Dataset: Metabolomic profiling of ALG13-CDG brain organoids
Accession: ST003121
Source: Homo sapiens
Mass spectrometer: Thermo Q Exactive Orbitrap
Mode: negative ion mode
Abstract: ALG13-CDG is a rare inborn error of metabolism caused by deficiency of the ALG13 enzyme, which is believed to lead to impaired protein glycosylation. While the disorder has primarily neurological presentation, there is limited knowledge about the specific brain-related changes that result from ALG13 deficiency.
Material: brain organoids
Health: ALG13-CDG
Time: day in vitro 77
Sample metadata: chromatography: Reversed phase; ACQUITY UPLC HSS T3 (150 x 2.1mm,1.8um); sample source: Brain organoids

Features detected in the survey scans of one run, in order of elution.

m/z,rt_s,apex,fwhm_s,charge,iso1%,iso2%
177.041,93,5.1e5,6,-,-,-
494.194,93,2.6e6,3,1,16,-
79.957,93,2.3e6,2,-,-,-
405.142,93,2.3e6,3,-,-,-
401.130,93,8.7e5,3,-,-,-
378.131,93,7.1e5,2,-,-,-
151.061,93,5.9e5,3,-,-,-
310.125,94,1.4e7,3,1,13,-
212.075,94,1.2e7,6,-,-,-
79.957,94,5.1e6,2,-,-,-
477.177,94,2.0e6,3,-,-,-
499.231,94,1.9e6,2,-,-,-
122.976,94,8.2e5,2,-,-,-
513.147,94,7.9e5,2,-,-,-
606.260,95,1.1e7,4,1,21,7
130.062,95,7.9e6,3,1,5,-
368.160,95,4.0e6,3,1,13,5
424.198,95,2.9e6,11,1,22,-
737.328,95,2.0e6,2,-,-,-
975.421,95,1.1e6,2,1,29,-
238.091,95,6.6e6,12,-,-,-
844.355,95,3.4e6,9,1,38,-
713.288,96,1.4e7,9,1,28,12
238.089,96,6.8e6,11,-,-,-
122.976,96,3.0e6,3,-,-,-
235.076,96,2.5e6,6,1,9,39
473.174,96,9.6e5,4,-,-,-
81.430,96,5.0e5,3,-,-,-
951.382,96,5.1e6,9,1,40,17
253.086,96,9.4e5,8,-,-,-
140.986,96,7.4e5,5,-,-,-
79.957,97,1.2e7,3,-,-,-
114.056,97,1.1e7,5,1,6,-
79.956,97,2.0e6,2,-,-,-
115.921,97,1.5e6,3,-,-,-
325.124,97,5.3e6,2,-,-,-
458.181,97,4.5e6,5,1,21,3
294.119,97,9.5e5,3,-,-,-
151.061,97,8.0e5,10,-,-,-
549.197,97,7.8e5,5,-,-,-
579.208,98,5.8e6,4,1,19,4
87.045,98,4.5e6,6,-,-,-
161.046,98,3.2e6,3,-,-,-
156.013,98,2.6e6,2,-,-,-
401.130,98,1.3e6,4,1,21,-
513.146,98,8.3e5,15,-,-,-
415.139,98,7.2e5,9,-,-,-
770.205,98,7.1e5,13,-,-,-
89.025,99,4.8e6,4,-,-,-
104.035,99,3.0e6,8,-,-,-
74.025,99,2.0e6,8,-,-,-
128.035,99,1.4e6,22,-,-,-
417.141,99,1.4e6,10,-,-,-
383.160,99,1.0e7,10,1,16,6
101.024,99,2.7e6,2,-,-,-
477.177,99,1.4e6,7,-,-,-
225.062,99,1.1e6,9,-,-,-
452.147,100,9.0e5,7,1,14,-
362.105,100,6.5e5,7,-,-,-
681.239,100,6.5e5,3,-,-,-
239.077,101,1.6e7,7,-,-,-
212.075,101,1.2e7,7,-,-,-
79.957,101,7.3e6,5,-,-,-
325.124,101,6.8e6,5,1,13,3
113.024,101,4.1e6,7,-,-,-
268.103,101,3.7e6,7,1,10,-
161.046,101,3.5e6,6,-,-,-
284.098,101,1.9e6,7,1,10,-
71.014,101,1.5e6,8,-,-,-
359.118,101,1.3e6,7,1,17,-
73.030,101,7.0e5,85,-,-,-
116.072,101,8.3e6,2,-,-,-
130.944,101,2.2e6,3,-,-,-
254.088,101,2.0e6,7,-,-,-
100.934,101,1.1e6,3,-,-,-
237.187,101,5.3e5,7,-,-,-
181.072,102,6.8e6,6,-,-,-
89.024,102,5.7e6,5,-,-,-
101.024,102,2.9e6,7,-,-,-
237.102,102,8.1e5,13,-,-,-
118.051,103,1.2e7,4,-,-,-
119.035,103,7.5e6,6,-,-,-
298.114,103,6.5e6,7,1,10,-
417.171,103,9.0e5,5,-,-,-
475.211,103,5.7e5,6,-,-,-
376.136,103,5.6e5,6,-,-,-
196.073,103,1.3e7,8,1,8,1
434.171,103,7.0e6,7,1,16,4
158.939,103,1.7e6,3,-,-,-
108.013,103,5.7e5,9,-,-,-
79.957,104,6.5e6,5,-,-,-
114.056,104,6.1e6,5,-,-,-
497.172,104,3.9e6,16,-,-,-
100.934,104,2.1e6,6,-,-,-
132.923,104,1.9e6,4,-,-,-
115.921,105,1.3e7,7,-,-,-
296.134,105,5.5e6,6,1,12,-
130.944,105,4.6e6,8,-,-,-
116.921,105,1.6e6,6,1,7,-
295.997,105,8.7e5,5,-,-,-
131.944,105,5.4e5,9,-,-,-
174.934,105,5.1e5,13,-,-,-
337.016,105,3.3e6,8,1,7,-
99.926,105,9.1e5,12,-,-,-
335.068,106,1.6e6,16,-,-,-
735.270,106,9.8e5,13,1,31,-
160.936,106,7.8e5,6,-,-,-
498.176,106,6.8e5,14,-,-,-
319.094,107,3.5e6,11,1,10,4
141.017,108,7.7e6,5,-,-,-
236.971,108,3.3e6,5,-,-,-
376.152,108,9.5e5,9,-,-,-
414.051,109,5.5e5,12,-,-,-
158.939,110,2.7e6,39,-,-,-
198.075,110,2.1e6,15,1,8,-
141.017,111,9.9e6,5,-,-,-
378.110,111,1.3e6,12,-,-,-
413.053,111,9.1e5,12,1,10,-
354.029,111,8.7e5,12,-,-,-
350.088,111,7.9e5,13,-,-,-
221.958,111,6.8e5,2,-,-,-
212.075,112,9.6e6,9,-,-,-
140.012,112,5.4e6,4,-,-,-
289.025,112,5.6e5,15,-,-,-
156.991,113,1.3e6,45,-,-,-
234.976,113,1.5e7,7,-,-,-
140.012,113,1.1e7,4,-,-,-
236.971,113,5.7e6,6,-,-,-
293.031,113,2.6e6,15,1,10,-
291.988,113,1.8e6,58,-,-,-
292.033,115,1.2e6,15,-,-,-
263.994,116,6.4e5,47,-,-,-
141.017,120,9.5e6,8,-,-,-
148.044,120,8.0e6,5,-,-,-
236.971,120,6.8e6,31,-,-,-
249.978,120,3.8e6,55,-,-,-
232.975,120,1.9e6,58,1,7,-
177.968,120,8.7e5,47,-,-,-
140.012,121,1.7e7,5,-,-,-
149.047,123,5.7e5,5,-,-,-
78.959,124,1.2e6,11,-,-,-
317.976,125,1.1e6,45,-,-,-
196.073,125,7.7e6,16,1,9,-
116.929,125,7.6e6,2,-,-,-
221.958,125,1.4e6,47,1,7,-
236.977,125,1.3e6,59,-,-,-
207.968,125,1.3e6,55,1,5,-
149.047,125,7.1e5,2,-,-,-
324.005,128,5.6e5,22,-,-,-
325.003,129,1.1e6,22,1,10,6
316.978,129,7.6e5,44,-,-,-
271.940,129,7.3e5,41,-,-,-
230.047,130,9.1e5,23,-,-,-
148.044,132,1.4e7,21,1,6,5
116.929,132,8.1e6,9,-,-,-
78.959,132,1.5e6,8,-,-,-
119.035,135,3.8e6,17,-,-,-
115.921,135,2.9e6,18,-,-,-
316.971,135,9.2e5,41,-,-,-
119.035,137,3.8e6,2,-,-,-
141.017,137,9.3e6,12,-,-,-
78.959,137,1.5e6,5,-,-,-
222.015,137,1.4e6,51,-,-,-
255.953,138,8.6e5,42,-,-,-
141.017,141,8.9e6,8,-,-,-
116.929,141,8.8e6,23,-,-,-
256.950,141,7.8e5,42,-,-,-
78.959,145,1.6e6,17,-,-,-
119.035,145,3.4e6,4,-,-,-
115.921,145,2.4e6,41,-,-,-
141.017,147,7.6e6,2,-,-,-
130.087,148,5.1e6,2,-,-,-
262.069,148,7.2e5,35,1,15,-
357.026,149,7.6e5,26,1,13,-
119.035,150,4.0e6,4,-,-,-
141.017,151,8.3e6,16,-,-,-
119.035,151,3.7e6,12,-,-,-
116.929,158,8.4e6,6,-,-,-
135.031,158,7.7e5,37,1,7,-
78.959,164,1.9e6,10,-,-,-
116.929,165,9.6e6,7,-,-,-
281.031,165,2.7e6,52,1,5,-
323.077,165,2.4e6,51,-,-,-
130.085,165,8.3e5,3,-,-,-
321.085,166,9.6e5,29,1,17,-
378.120,168,1.3e6,30,1,14,-
377.122,168,5.0e5,26,-,-,-
363.132,169,1.6e6,33,-,-,-
359.124,169,5.1e5,31,-,-,-
283.164,170,8.7e5,21,-,-,-
293.088,170,8.1e5,30,-,-,-
132.092,170,7.0e5,22,-,-,-
116.929,171,1.0e7,2,-,-,-
212.090,171,3.0e6,36,-,-,-
306.049,171,1.6e6,38,-,-,-
141.016,171,6.7e5,8,-,-,-
150.056,171,6.4e5,33,-,-,-
131.084,171,6.1e5,23,-,-,-
351.096,171,5.6e5,29,-,-,-
308.044,171,6.6e5,36,-,-,-
116.929,172,8.8e6,3,-,-,-
313.153,173,3.7e6,34,-,-,-
131.091,173,9.5e6,12,-,-,-
119.035,173,4.1e6,12,-,-,-
226.075,173,1.1e6,31,-,-,-
116.929,174,8.5e6,9,-,-,-
141.017,175,6.9e6,7,-,-,-
221.958,175,7.1e5,6,-,-,-
151.026,179,6.3e5,26,-,-,-
307.047,180,3.0e6,38,1,11,-
78.959,182,1.3e6,5,-,-,-
141.017,183,7.4e6,5,-,-,-
116.929,183,6.6e6,10,-,-,-
168.043,183,5.2e6,80,1,4,1
166.051,183,4.0e6,37,-,-,-
140.012,184,1.6e7,9,-,-,-
243.083,186,1.0e6,80,1,15,-
78.959,187,1.2e6,3,-,-,-
228.064,187,1.3e6,79,-,-,-
242.080,188,1.3e7,80,-,-,-
119.035,188,4.1e6,10,-,-,-
249.978,188,2.6e6,64,1,7,2
116.929,190,5.7e6,4,-,-,-
119.035,193,3.4e6,5,-,-,-
115.921,197,1.9e6,13,-,-,-
141.017,200,9.4e6,10,-,-,-
116.929,201,6.4e6,19,-,-,-
115.921,201,2.0e6,8,-,-,-
141.017,203,9.0e6,3,-,-,-
119.035,203,4.0e6,11,-,-,-
141.017,210,9.7e6,10,-,-,-
115.921,210,2.0e6,4,-,-,-
115.921,213,2.0e6,4,-,-,-
141.017,215,9.2e6,2,-,-,-
140.012,215,7.2e6,10,-,-,-
141.017,218,1.0e7,7,-,-,-
119.035,218,4.2e6,5,-,-,-
115.921,218,2.1e6,5,-,-,-
141.017,221,9.2e6,4,-,-,-
119.035,221,3.5e6,10,-,-,-
140.012,224,5.9e6,9,-,-,-
141.017,225,1.0e7,5,-,-,-
116.929,225,6.4e6,21,-,-,-
115.921,227,2.3e6,10,-,-,-
141.017,230,9.0e6,3,-,-,-
141.017,240,1.0e7,2,-,-,-
115.921,241,2.4e6,32,-,-,-
153.033,245,9.4e5,16,-,-,-
119.035,251,4.6e6,52,-,-,-
140.012,251,4.0e6,8,-,-,-
213.054,251,1.3e6,33,1,7,32
153.033,251,9.5e5,16,1,7,-
112.002,251,5.5e5,29,-,-,-
141.017,261,9.8e6,4,-,-,-
140.012,263,3.3e6,4,-,-,-
141.017,267,1.0e7,8,-,-,-
141.017,269,1.1e7,2,-,-,-
115.921,269,2.2e6,11,-,-,-
116.929,276,6.3e6,61,-,-,-
115.921,276,2.3e6,4,-,-,-
153.033,276,5.2e5,6,-,-,-
141.017,277,1.1e7,4,-,-,-
153.033,283,5.4e5,21,-,-,-
212.075,284,1.6e7,222,-,-,-
141.017,284,1.1e7,10,-,-,-
156.013,284,2.6e6,210,-,-,-
115.921,284,2.4e6,25,-,-,-
194.049,285,2.2e6,7,1,6,5
141.017,289,1.1e7,3,-,-,-
119.035,296,3.9e6,4,-,-,-
116.929,297,5.5e6,8,-,-,-
221.958,297,1.9e6,112,-,-,-
119.035,300,3.9e6,5,-,-,-
119.035,303,3.5e6,2,-,-,-
141.017,305,9.0e6,4,-,-,-
116.929,306,5.2e6,4,-,-,-
119.035,306,4.3e6,5,-,-,-
116.929,308,5.4e6,4,-,-,-
141.017,311,1.2e7,7,-,-,-
115.921,311,2.4e6,33,-,-,-
119.035,314,4.5e6,4,-,-,-
164.072,314,5.8e6,4,-,-,-
116.929,315,6.4e6,8,-,-,-
164.072,318,1.3e7,4,-,-,-
116.929,323,6.6e6,11,-,-,-
156.013,323,2.1e6,147,-,-,-
119.035,327,3.9e6,10,-,-,-
119.035,329,4.5e6,3,-,-,-
236.971,331,6.5e6,10,-,-,-
119.035,334,4.8e6,6,-,-,-
212.075,336,1.1e7,136,-,-,-
116.929,338,7.9e6,12,-,-,-
119.035,342,4.8e6,5,-,-,-
116.929,343,8.3e6,6,-,-,-
246.075,343,2.8e6,18,1,10,-
341.031,343,2.4e6,30,1,15,2
340.033,343,1.5e6,21,1,11,38
147.045,343,1.5e6,12,1,8,-
260.059,343,8.6e5,14,1,9,-
253.987,343,8.4e5,21,-,-,-
446.089,343,8.1e5,13,1,18,-
419.066,343,5.9e5,12,1,20,-
232.059,343,5.4e5,18,1,12,-
351.132,343,5.3e5,9,1,24,-
327.015,343,5.2e5,33,-,-,-
116.929,344,8.0e6,3,-,-,-
119.035,350,4.2e6,2,-,-,-
115.921,352,2.5e6,22,-,-,-
141.017,354,1.3e7,3,-,-,-
155.002,354,3.2e6,171,-,-,-
119.035,355,4.9e6,6,-,-,-
116.929,357,8.8e6,3,-,-,-
155.002,359,3.4e6,4,-,-,-
119.035,359,4.9e6,4,-,-,-
221.958,361,2.3e6,36,-,-,-
177.968,361,1.3e6,36,-,-,-
116.929,362,9.4e6,2,-,-,-
222.956,362,5.4e5,39,-,-,-
220.960,362,1.4e6,97,-,-,-
302.963,364,7.5e5,33,-,-,-
174.955,365,7.1e5,98,-,-,-
316.978,369,2.1e6,37,1,8,10
213.908,369,1.3e6,32,-,-,-
317.976,370,2.7e6,35,1,8,-
271.940,370,2.0e6,32,1,5,-
303.961,370,1.1e6,30,-,-,-
318.974,371,8.0e5,37,-,-,-
223.020,371,6.9e5,39,-,-,-
141.017,372,1.4e7,21,-,-,-
146.046,372,1.2e7,5,-,-,-
119.035,373,5.1e6,11,-,-,-
146.046,374,1.6e7,2,-,-,-
119.035,375,4.4e6,2,-,-,-
116.929,379,1.2e7,18,-,-,-
128.035,379,3.8e6,6,-,-,-
128.035,381,5.1e6,2,-,-,-
119.035,383,4.4e6,5,-,-,-
128.035,384,9.1e6,2,-,-,-
157.091,385,3.8e6,16,-,-,-
102.056,386,8.4e6,8,-,-,-
119.035,387,4.1e6,3,-,-,-
350.016,387,2.1e6,17,1,10,-
201.981,387,6.3e5,12,-,-,-
147.043,387,6.0e5,18,-,-,-
128.035,388,1.2e7,17,1,6,-
261.986,388,2.6e6,28,1,9,-
315.080,388,4.1e6,17,1,11,2
245.971,388,2.7e6,13,1,5,-
115.921,388,2.7e6,40,-,-,-
183.971,388,1.3e6,10,-,-,-
349.018,388,1.3e6,15,1,10,35
244.023,388,1.1e6,20,-,-,-
194.906,388,7.3e5,34,-,-,-
102.056,389,9.0e6,3,1,4,-
293.099,389,1.0e6,15,1,12,-
371.998,390,5.4e5,20,-,-,-
263.982,391,9.6e5,28,-,-,-
101.025,391,3.0e6,34,-,-,-
98.025,391,1.3e6,22,-,-,-
262.984,393,3.1e6,29,-,-,-
119.035,395,4.7e6,9,-,-,-
117.019,395,1.1e6,39,-,-,-
266.005,395,8.1e5,26,-,-,-
228.049,396,2.3e6,29,-,-,-
146.049,396,8.0e5,7,1,18,-
235.961,397,5.1e5,28,-,-,-
168.028,398,3.0e6,28,-,-,-
146.049,399,6.9e5,6,1,15,-
132.030,400,6.9e6,6,-,-,-
250.031,400,5.5e5,33,-,-,-
141.017,401,1.2e7,5,-,-,-
119.035,401,4.9e6,7,-,-,-
116.929,402,1.2e7,4,-,-,-
141.017,404,1.3e7,2,-,-,-
116.929,405,1.4e7,6,-,-,-
141.017,405,1.5e7,4,-,-,-
119.035,406,5.2e6,6,-,-,-
295.096,409,1.1e7,23,1,10,5
301.065,409,5.4e5,20,-,-,-
96.970,412,5.8e6,58,-,-,-
115.921,412,2.8e6,16,-,-,-
115.004,412,7.3e5,20,-,-,-
114.020,414,6.8e5,122,-,-,-
287.049,416,1.1e6,13,-,-,-
146.046,417,1.1e7,12,-,-,-
333.059,417,2.6e6,18,1,9,-
214.033,417,2.1e6,23,1,7,-
248.969,417,2.0e6,22,-,-,-
247.971,417,1.6e6,19,-,-,-
88.041,417,1.5e6,19,-,-,-
221.946,417,6.5e5,20,-,-,-
249.966,417,6.0e5,19,-,-,-
236.015,417,8.3e5,25,-,-,-
251.989,417,5.7e5,19,-,-,-
144.103,421,6.2e5,22,-,-,-
119.035,425,5.2e6,18,-,-,-
96.970,428,8.5e6,16,-,-,-
132.030,429,1.7e7,3,-,-,-
119.035,429,5.1e6,4,-,-,-
146.046,431,7.0e6,44,-,-,-
